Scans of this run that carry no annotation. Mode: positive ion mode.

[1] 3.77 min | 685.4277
big peaks (over 40%): 685.4376
small peaks (up to 10%): 396.9946

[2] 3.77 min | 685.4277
big peaks (over 40%): 685.4372

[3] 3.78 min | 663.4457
big peaks (over 40%): 439.2033, 495.2663, 496.2704
mid-size peaks (10 to 40%): 57.0695, 383.1401, 440.2048, 551.3282
small peaks (up to 10%): 327.0763, 497.2846, 552.3333

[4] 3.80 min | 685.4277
big peaks (over 40%): 685.4370
small peaks (up to 10%): 685.6866, 685.7417

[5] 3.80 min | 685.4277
big peaks (over 40%): 685.4373

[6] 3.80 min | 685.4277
big peaks (over 40%): 685.4374
small peaks (up to 10%): 685.1347, 685.5413, 685.6167

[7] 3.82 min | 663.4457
big peaks (over 40%): 439.2020, 495.2666
mid-size peaks (10 to 40%): 57.0687, 440.2050, 496.2644, 551.3273
small peaks (up to 10%): 327.0772, 383.1401, 497.2724, 552.3312, 608.3793

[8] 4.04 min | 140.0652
big peaks (over 40%): 140.0668
mid-size peaks (10 to 40%): 70.9774, 96.0780, 96.9231
small peaks (up to 10%): 56.9621, 76.9305, 80.9980, 81.0544, 83.9372, 97.0816, 97.9237, 97.9413, 98.8944, 98.9615, 112.0882, 114.8764, 126.9277

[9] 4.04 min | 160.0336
big peaks (over 40%): 116.0479, 160.0356
mid-size peaks (10 to 40%): 59.9303, 60.0786, 61.0276, 68.9834, 92.9352, 136.0186
small peaks (up to 10%): 104.9752, 116.8644, 116.8946, 117.0504, 136.1521

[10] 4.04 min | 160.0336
big peaks (over 40%): 58.0673, 103.0388, 116.0461
mid-size peaks (10 to 40%): 56.9647, 57.0309, 59.0699, 64.9253, 96.0779, 102.0937, 116.8756, 118.0630, 118.9034, 132.8640
small peaks (up to 10%): 85.0270, 93.0551, 113.8719, 119.9872

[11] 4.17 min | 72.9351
big peaks (over 40%): 56.9408, 72.9378
mid-size peaks (10 to 40%): 55.9352

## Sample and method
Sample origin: Antarctic bacteria
MS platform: Agilent QTOF
Medium: ISP2
Treatment: sodium nitroprusside (SNP)
Data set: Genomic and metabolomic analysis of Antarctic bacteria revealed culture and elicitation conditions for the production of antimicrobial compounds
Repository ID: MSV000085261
